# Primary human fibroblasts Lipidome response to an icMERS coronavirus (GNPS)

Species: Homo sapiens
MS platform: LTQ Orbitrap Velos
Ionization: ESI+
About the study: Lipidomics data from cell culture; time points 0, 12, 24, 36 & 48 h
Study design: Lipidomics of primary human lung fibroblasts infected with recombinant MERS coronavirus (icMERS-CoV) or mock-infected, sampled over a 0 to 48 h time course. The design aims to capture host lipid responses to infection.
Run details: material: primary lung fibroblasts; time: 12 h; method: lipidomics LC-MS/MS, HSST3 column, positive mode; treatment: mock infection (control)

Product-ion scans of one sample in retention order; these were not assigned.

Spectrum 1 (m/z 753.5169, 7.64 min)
Major (10-100%) at m/z 376.3427 377.3090 378.2964.
Minor (0-10%) at m/z 735.5214.

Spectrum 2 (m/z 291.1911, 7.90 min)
Major (10-100%) at m/z 149.1426 163.1653 209.1640 217.1901 231.1364 233.1688 245.2787 255.2013 273.2187 274.2113.
Minor (0-10%) at m/z 123.1393 179.1174 189.2261 207.1566 221.1557 249.1617 259.1400 263.2559.

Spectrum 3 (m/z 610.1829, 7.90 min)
Major (10-100%) at m/z 149.0443 221.0834 239.0938 281.0501 285.0087 299.0607 355.0686 400.9833 415.0349.
Minor (0-10%) at m/z 167.0549 225.0422 266.9984 344.9749 418.9940 489.0540.

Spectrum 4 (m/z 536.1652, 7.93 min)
Major (10-100%) at m/z 149.0445 167.0550 223.0628 281.0504 299.0610 344.9753 359.0275 415.0354.
Minor (0-10%) at m/z 147.0650 151.0723 221.0836 225.0422 239.0940 326.9649 341.0169 353.2289 355.0692 503.1064.

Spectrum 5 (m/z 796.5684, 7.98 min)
Major (10-100%) at m/z 398.3268 427.2989 444.2268 518.3749 603.1539 666.5719 692.5024 724.2924 733.3468 735.6306 736.6072 753.5576 761.6320 765.1840 770.4799 778.5505 779.6556 787.6680.

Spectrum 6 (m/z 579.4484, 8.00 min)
Major (10-100%) at m/z 144.1588 203.1667 204.1862 519.5152 547.4207.
Minor (0-10%) at m/z 143.1827 309.3444 485.4113 503.4046 517.3874 518.8375 520.3925 521.3848 561.3942 562.5338.

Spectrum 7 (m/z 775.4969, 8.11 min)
Major (10-100%) at m/z 398.2401 399.2437 400.2464.

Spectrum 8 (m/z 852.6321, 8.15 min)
Major (10-100%) at m/z 477.0101 518.3456 568.3805 668.0286 754.9048 758.9822 765.6317 767.5991 779.7990 790.3842 792.5955 799.5530 808.5586 816.4142 817.5651 819.2235 834.4652 835.6803.

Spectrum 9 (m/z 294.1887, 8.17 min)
Major (10-100%) at m/z 209.1277 210.1121 294.1884.
Minor (0-10%) at m/z 126.0545 127.0384 127.0576 192.1013 210.1308 211.1152 219.1122 220.1157 275.1750 276.1779.

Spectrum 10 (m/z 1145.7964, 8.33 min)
Major (10-100%) at m/z 314.1825 355.7667 395.4028 414.3988 498.3838 515.2957 587.6092 689.7656 864.9691 873.7600 929.2914 1018.7737 1028.1036 1045.8048 1060.9440 1082.0225 1089.7795 1128.7490.

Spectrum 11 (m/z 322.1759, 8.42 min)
Major (10-100%) at m/z 219.2114 220.2496 232.1819 238.2086 248.2883 250.2834 287.1832 294.3079 303.3003 304.2893 305.2631.
Minor (0-10%) at m/z 227.2882 251.2829 264.2348 277.3194 278.3119 286.3461 293.3249.

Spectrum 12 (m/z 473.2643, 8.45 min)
Major (10-100%) at m/z 102.0321 253.2690 265.2213 283.1756 313.2725 413.1757 415.3004 425.3109 426.4056 438.4097 441.3648 455.2655 456.3604 464.7641.
Minor (0-10%) at m/z 383.2793 414.2997 428.4897 445.0802.

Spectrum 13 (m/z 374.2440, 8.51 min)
Major (10-100%) at m/z 290.2357 297.2090 311.3049 314.1415 318.1955 339.2617 356.1508 357.1917 358.2158.
Minor (0-10%) at m/z 123.1415 160.1297 286.2738 289.2236 291.2118 298.2196 315.1382 316.3047 329.2887.

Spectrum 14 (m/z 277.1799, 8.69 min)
Major (10-100%) at m/z 93.0697 109.1010 135.0800 137.0957 149.0229 149.0593 189.1268 215.1423 217.1580 259.1685 277.1761.
Minor (0-10%) at m/z 95.0854 155.1061 177.0907 201.1266 203.0695 221.1168 245.1165.

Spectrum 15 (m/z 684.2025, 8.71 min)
Major (10-100%) at m/z 149.0445 167.0549 221.0834 225.0423 239.0943 281.0504 285.0089 299.0610 341.0168 355.0685 359.0276 400.9833.
Minor (0-10%) at m/z 199.1684 223.0630 266.9979 324.9862 418.9941 429.0882.

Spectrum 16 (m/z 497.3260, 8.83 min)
Major (10-100%) at m/z 367.1823 379.3058 410.3910 437.3212 439.4195 451.3473 461.2940 465.2569 479.4110 480.3362.
Minor (0-10%) at m/z 227.1929 237.1104 253.1268 307.2315 352.8423 365.2823 423.3433 453.2885.

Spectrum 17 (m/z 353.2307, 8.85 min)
Major (10-100%) at m/z 265.2977 293.2401 295.2446 307.3280 317.2754 321.2570 335.2968.
Minor (0-10%) at m/z 123.1122 137.0949 171.0845 195.2027 237.2193 251.2060 269.1850 277.3212 279.2448 309.1759 336.2458.

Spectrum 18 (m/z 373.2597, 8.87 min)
Major (10-100%) at m/z 299.1220 313.2830 315.2580 317.1467 327.3329 341.2129 355.2932 356.2458 357.1760.
Minor (0-10%) at m/z 209.1053 225.1309 261.2306 271.1801 283.2494 290.2617 297.1869 310.2386 328.3094.

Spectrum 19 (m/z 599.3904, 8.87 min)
Major (10-100%) at m/z 102.0912 216.1224 298.2006 385.2686 599.3889.
Minor (0-10%) at m/z 123.1165 128.1068 166.1586 184.1690 202.1067 242.1383 302.1955 416.2267 467.3470 538.3362.

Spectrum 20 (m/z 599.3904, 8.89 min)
Major (10-100%) at m/z 216.1054 298.1779 302.2047 385.3249 416.2691 467.3966 581.4680.
Minor (0-10%) at m/z 166.1989 184.2191 242.0599 298.7846 424.4386 511.5158 538.5554 539.4861 541.4409 567.4365 582.4045.

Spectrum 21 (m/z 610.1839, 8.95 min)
Major (10-100%) at m/z 149.0443 221.0835 239.0940 281.0502 285.0087 299.0608 355.0687 400.9833.
Minor (0-10%) at m/z 167.0549 225.0423 266.9981 344.9752 415.0352 418.9939 489.0540.

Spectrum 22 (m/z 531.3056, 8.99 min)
Major (10-100%) at m/z 156.1782 376.3283 387.3324 391.4518 399.2742 446.2876 455.1803 457.3681 471.3636 473.3447 485.4886 487.3455 496.3849 499.3401 512.6008 513.3383 514.4449 522.7800.

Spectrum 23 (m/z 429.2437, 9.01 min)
Major (10-100%) at m/z 318.9489 341.0623 412.2571.
Minor (0-10%) at m/z 208.9541 352.9957 369.3510 371.3575 393.3772 397.2684 411.3332 413.1911.

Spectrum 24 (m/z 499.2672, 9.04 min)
Major (10-100%) at m/z 184.1675 210.2638 227.2118 267.2856 272.2328 302.3165 359.3243 369.1552 399.3376 411.3792 412.2707 415.0410 439.2384 441.3762 463.2724 467.3268 481.3198 482.3577.

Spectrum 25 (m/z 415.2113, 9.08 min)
Major (10-100%) at m/z 119.0684 295.1070 397.2784.
Minor (0-10%) at m/z 91.0864 117.0777 126.9919 132.9911 209.1378 247.1806 259.1796 277.1785 279.1443 299.2456 327.1459 355.2736 383.3402 396.4352 398.2796.

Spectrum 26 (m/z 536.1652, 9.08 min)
Major (10-100%) at m/z 149.0444 167.0550 281.0504 299.0609 344.9753 359.0275 415.0353.
Minor (0-10%) at m/z 147.0650 221.0836 223.0628 225.0423 239.0941 326.9648 341.0168 355.0688 503.1064.

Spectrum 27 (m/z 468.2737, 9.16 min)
Major (10-100%) at m/z 367.3067 377.3152 383.2118 384.2824 393.2903 408.3615 409.3102 410.3029 433.3628 436.3261 450.1612 451.3611.
Minor (0-10%) at m/z 256.1966 381.3106 394.2886 405.3824 423.3112 432.3629.

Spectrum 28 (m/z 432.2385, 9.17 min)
Major (10-100%) at m/z 98.9838 99.0440 105.0696 121.0647 133.0853 208.9537 209.9561 210.9483 331.1295 344.0133 348.2281 362.0253 387.1919 414.0780 414.2699.
Minor (0-10%) at m/z 113.0587 177.1116 361.0254.

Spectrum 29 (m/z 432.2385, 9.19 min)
Major (10-100%) at m/z 320.9968 322.0555 323.0348 344.1747 369.2810 387.2374 414.3867 415.2959.
Minor (0-10%) at m/z 209.0603 281.1577 319.1331 320.3611 372.4148 373.2950 383.2685 388.2253 396.3708 397.3643.

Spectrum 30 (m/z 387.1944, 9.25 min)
Major (10-100%) at m/z 105.0696 175.0148 331.1295 387.1917.
Minor (0-10%) at m/z 231.0771 275.0671.

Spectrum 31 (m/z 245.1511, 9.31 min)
Major (10-100%) at m/z 171.2169 185.1060 187.1639 189.2089 201.0989 203.0038 213.1834 217.2229 227.1284 228.0533.
Minor (0-10%) at m/z 123.0556 135.1188 149.1229 169.0454 175.1532 199.2354 209.2082 243.1991.

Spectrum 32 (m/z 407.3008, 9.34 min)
Major (10-100%) at m/z 305.2173 306.2056 307.2088 349.2603 376.3125 389.2843 390.3390.
Minor (0-10%) at m/z 245.1744 304.2649 319.3325 343.2841 347.0912 351.2261 361.3769 363.0645 371.4006 375.3726 379.4396.

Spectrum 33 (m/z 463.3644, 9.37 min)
Major (10-100%) at m/z 376.2584 407.1011.
Minor (0-10%) at m/z 91.0536 106.8878 124.1679 145.1528 160.7991 185.1311 203.9978 205.1068 230.7540 261.2510 275.0069 351.0391 447.4566 460.7241 463.3631.

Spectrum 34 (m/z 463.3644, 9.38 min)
Major (10-100%) at m/z 376.3655 407.2727 445.4153 446.2305.
Minor (0-10%) at m/z 375.3694 403.1648 405.3387 417.4282 427.4470 431.3943 444.5429.

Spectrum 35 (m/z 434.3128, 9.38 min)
Major (10-100%) at m/z 98.9837 115.0751 129.0905 249.1596 350.2421 376.2585 416.2886 434.3149.
Minor (0-10%) at m/z 97.0652 106.9020 148.0927 159.8191 164.1058 210.1835 227.2089 264.8397 334.7285 376.8752.

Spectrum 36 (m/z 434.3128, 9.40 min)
Major (10-100%) at m/z 376.3617 416.3686 417.3094.
Minor (0-10%) at m/z 209.1448 321.0226 323.0196 324.0342 334.6947 350.4145 357.2667 374.2253 384.9687 389.3454 399.2914 402.3924.

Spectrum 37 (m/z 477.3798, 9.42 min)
Major (10-100%) at m/z 102.0662 376.3354 419.3622 439.3814 445.2992 459.3675 460.3071 477.3735.
Minor (0-10%) at m/z 209.0422 365.3517 390.1355 403.2122 417.1034 431.2808 433.2825 440.3663 441.3705 442.3046.

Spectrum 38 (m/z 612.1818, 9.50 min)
Major (10-100%) at m/z 149.0445 221.0836 223.0800 239.0944 281.0506 285.0089 286.0094 287.0059 299.0609 301.0581 355.0688 356.0693 357.0665 402.9812 417.0334.
Minor (0-10%) at m/z 167.0551 300.0609 420.9922.

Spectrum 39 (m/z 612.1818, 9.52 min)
Major (10-100%) at m/z 355.0832 356.0892 357.0694 579.1844.
Minor (0-10%) at m/z 221.1958 223.1057 281.1395 283.0920 371.1673 373.1398 376.3511 549.4808 577.5117 593.5889 594.5750 595.4476.

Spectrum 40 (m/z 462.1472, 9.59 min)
Major (10-100%) at m/z 444.3448 445.1625.
Minor (0-10%) at m/z 387.2973 399.2838 402.2606 416.3073 427.0901 443.4511 446.0834 453.5562.

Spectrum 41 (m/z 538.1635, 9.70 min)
Major (10-100%) at m/z 149.0444 151.0411 167.0550 221.0836 223.0641 281.0502 282.0506 283.0475 299.0609 300.0614 301.0579 344.9743 346.9731 361.0253 416.0358 417.0336.
Minor (0-10%) at m/z 150.0434 415.0346.

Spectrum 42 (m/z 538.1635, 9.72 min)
Major (10-100%) at m/z 283.1325 505.2175 521.2551.
Minor (0-10%) at m/z 281.1515 282.0657 504.3453 519.6689 520.6281.

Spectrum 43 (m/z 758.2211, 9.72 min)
Major (10-100%) at m/z 149.0443 167.0550 184.0726 199.1683 221.0833 225.0419 239.0939 281.0499 285.0082 299.0607 341.0163 344.9749 355.0678 359.0272 415.0348.
Minor (0-10%) at m/z 324.9849 326.9633 400.9860.

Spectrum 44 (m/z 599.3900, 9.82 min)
Major (10-100%) at m/z 184.1488 216.0709 298.2180 302.2401 385.2737 459.3613 467.3868 499.3553 581.4542.
Minor (0-10%) at m/z 159.0682 166.1716 202.0381 242.1471 539.4316 541.3790 543.3094 567.4008 582.4033.

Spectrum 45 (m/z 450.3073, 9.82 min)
Major (10-100%) at m/z 308.1959 374.2427 377.2616 392.2528.
Minor (0-10%) at m/z 97.0646 99.0435 101.0592 111.0805 113.0591 115.0748 165.8787 167.9715 276.2123 376.2603 432.2309 432.3058.

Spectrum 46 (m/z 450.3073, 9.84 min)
Major (10-100%) at m/z 376.3251 392.3181 432.3846.
Minor (0-10%) at m/z 377.4089 390.2089 393.3629 431.6965 433.3075.

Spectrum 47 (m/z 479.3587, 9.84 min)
Major (10-100%) at m/z 102.1276 161.0357 163.0513 165.0672 179.0462 193.0618 308.1960 367.0703 374.2428 392.2531 423.1321.
Minor (0-10%) at m/z 103.1307 149.0352 189.0306 245.0933 273.0273 369.1826 447.1681.

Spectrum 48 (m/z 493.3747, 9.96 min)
Major (10-100%) at m/z 102.1009 380.2894 381.3156 392.3408 475.3325.
Minor (0-10%) at m/z 261.2384 393.4334 405.3467 417.4716 419.1823 433.1898 435.3073 447.3406 449.2730 457.3925 461.3524 476.3604 484.8336.

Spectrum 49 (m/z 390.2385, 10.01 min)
Major (10-100%) at m/z 306.2219 307.1710.
Minor (0-10%) at m/z 223.1186 288.2080 289.2050 334.3012 362.2998 372.3041 373.2891.

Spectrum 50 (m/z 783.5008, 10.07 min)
Major (10-100%) at m/z 374.4305 392.3153 569.4938 595.5439 653.6458 696.6133 723.3644 739.3707 751.8658 765.5059 766.4039 772.6438.
Minor (0-10%) at m/z 579.4052 627.4603 633.3606 709.5933 748.6014 759.1440.

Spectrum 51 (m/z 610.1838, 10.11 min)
Major (10-100%) at m/z 149.0445 221.0836 239.0941 281.0505 285.0089 299.0610 355.0689 400.9838.
Minor (0-10%) at m/z 167.0551 225.0421 266.9982 344.9754 415.0356 418.9945 489.0539.

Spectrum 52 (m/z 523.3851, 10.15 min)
Major (10-100%) at m/z 132.0810 436.3859 463.3604 465.3496 505.2441 506.4347 507.1865.
Minor (0-10%) at m/z 391.2899 392.3459 393.2756 394.3358 435.3957 447.3568 449.3615 461.2793 479.3778 487.3842 491.3479.

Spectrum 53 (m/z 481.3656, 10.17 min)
Major (10-100%) at m/z 392.3266 393.3284 394.3012 463.4391.
Minor (0-10%) at m/z 267.2911 295.2579 395.2819 407.3104 421.2853 423.2252 435.4445 445.3628 449.2986 462.4376 464.4079.

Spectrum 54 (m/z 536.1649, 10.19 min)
Major (10-100%) at m/z 149.0443 167.0549 223.0627 281.0502 299.0607 344.9751 359.0272 415.0351.
Minor (0-10%) at m/z 144.1378 147.0650 221.0834 225.0420 239.0938 326.9641 341.0167 355.0681 503.1053.

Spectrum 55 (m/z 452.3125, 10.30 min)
Major (10-100%) at m/z 392.2973 393.3285 394.3235 434.3143 435.3849 452.3063.
Minor (0-10%) at m/z 406.3859 411.3168 416.3911 418.2561 420.2934 433.3600 443.4764.

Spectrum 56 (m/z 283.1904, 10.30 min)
Major (10-100%) at m/z 95.0854 109.1009 121.1008 123.1165 135.0800 139.0749 151.1476 153.0906 163.1476 165.1632 181.0853 191.1424 195.1009 205.1578 209.1528 233.1529 251.1633 283.1862.

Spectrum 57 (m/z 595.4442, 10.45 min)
Major (10-100%) at m/z 144.0910 204.1401 535.4750 577.5538.
Minor (0-10%) at m/z 392.3448 419.2543 421.3872 463.2782 482.1914 493.2658 519.5075 534.8149 537.3683 538.1938 559.4747 563.4548 578.4359 586.6576.

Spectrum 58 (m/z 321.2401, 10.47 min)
Major (10-100%) at m/z 221.1764 251.2329 261.2505 263.2924 303.2603.
Minor (0-10%) at m/z 109.1198 151.1537 181.1247 195.1396 245.2129 247.2639 265.2123 277.3301 279.2372 285.3409 289.2340 291.3340 293.3578.

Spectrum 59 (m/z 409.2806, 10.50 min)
Major (10-100%) at m/z 349.3587 373.3734 391.2934 392.2829.
Minor (0-10%) at m/z 179.2251 195.1061 251.2556 255.2060 263.2230 283.2465 291.2456 295.2417 336.2739 343.2790 351.2775 363.4071 374.3773 390.2761.

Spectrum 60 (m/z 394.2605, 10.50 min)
Major (10-100%) at m/z 281.1956 282.1979 308.1945 309.1984 310.2019 376.2483 394.2610.
Minor (0-10%) at m/z 98.0580 109.8634 116.0275 153.1361 221.0785 233.0382 239.8307 254.1560 392.2485.

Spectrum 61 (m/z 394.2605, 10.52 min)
Major (10-100%) at m/z 309.2523 310.2619 375.3156 376.3074.
Minor (0-10%) at m/z 281.2247 308.2139 374.3554 377.1416.

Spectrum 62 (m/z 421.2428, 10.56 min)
Major (10-100%) at m/z 319.2444 337.2542 376.3354 403.3465.
Minor (0-10%) at m/z 320.2245 375.3255 404.2863.

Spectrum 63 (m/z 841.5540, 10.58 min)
Major (10-100%) at m/z 425.2880 634.7851 655.5933 656.6993 756.7217 759.7875 778.3556 783.5829 789.6500 797.1708 806.7335 811.6083 823.6309 824.6833.
Minor (0-10%) at m/z 582.9163 630.3326 711.5444 762.2339.

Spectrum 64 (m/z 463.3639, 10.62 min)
Major (10-100%) at m/z 128.9528 343.1310 376.2586 463.3684.
Minor (0-10%) at m/z 97.0649 116.1254 123.0795 130.1740 131.1559 163.1085 221.1117 223.2578 225.8524 281.7201 307.1702 318.2669 390.2365 434.3167.

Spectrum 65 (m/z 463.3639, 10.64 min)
Major (10-100%) at m/z 376.3387 405.4253 431.3771 445.3545 446.2458.
Minor (0-10%) at m/z 271.2774 291.2200 362.3763 390.3636 391.3702 403.2621 407.1653 417.4939 418.4677 421.3550 427.3515 428.3629 433.3943.

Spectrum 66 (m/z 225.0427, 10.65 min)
Major (10-100%) at m/z 105.0334 123.0549 124.0390 141.0653 147.0437 165.0541 166.9568 197.0955 206.1162 207.1120 208.1151 209.0279 211.0073.

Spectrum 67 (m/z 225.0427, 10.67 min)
Major (10-100%) at m/z 123.1641 179.1673 207.1269 208.2676 209.0644 209.7809.
Minor (0-10%) at m/z 125.1180 137.1579 141.1699 147.1938 165.1665 167.1181 169.2141 183.1516 211.1135.

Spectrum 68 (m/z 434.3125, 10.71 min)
Major (10-100%) at m/z 320.9653 321.9903 322.9671 324.9862 350.3287 376.2653 388.3581 399.3321 416.3566 417.2932.
Minor (0-10%) at m/z 304.2412 332.3415 346.3340 351.0052 371.3407 374.3181 375.1127 425.7521.

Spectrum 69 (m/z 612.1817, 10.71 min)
Major (10-100%) at m/z 149.0443 167.0549 221.0833 223.0793 239.0941 281.0502 283.0467 285.0086 286.0083 287.0057 299.0609 300.0614 301.0581 355.0687 356.0692 357.0665 402.9814 420.9912.

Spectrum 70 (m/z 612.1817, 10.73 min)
Major (10-100%) at m/z 355.0814 356.0919 357.0838 595.3333.
Minor (0-10%) at m/z 221.1178 267.0579 281.0408 283.1375 371.1425 372.2331 373.1197 579.2636 594.3815 603.9675.

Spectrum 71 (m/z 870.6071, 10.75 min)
Major (10-100%) at m/z 391.3239 478.2810 492.2227 537.4455 584.2148 586.2609 620.5185 685.7601 763.5668 785.5731 803.4869 805.9653 810.4844 826.8907 835.5861 839.7704 852.7085 853.6805.

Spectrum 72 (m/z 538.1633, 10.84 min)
Major (10-100%) at m/z 149.0444 151.0409 167.0551 199.1684 221.0837 223.0635 239.0938 281.0504 282.0512 283.0475 299.0609 300.0614 301.0581 346.9733 361.0248 415.0346 416.0353 417.0333.

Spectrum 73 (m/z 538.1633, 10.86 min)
Major (10-100%) at m/z 505.1675 520.5800 521.2391.
Minor (0-10%) at m/z 281.0393 282.0414 283.0578 504.2611.

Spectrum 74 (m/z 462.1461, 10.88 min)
Major (10-100%) at m/z 444.4720 445.2138.
Minor (0-10%) at m/z 385.3162 404.3860 417.3312 427.3839 430.3898 443.3789 445.9034.
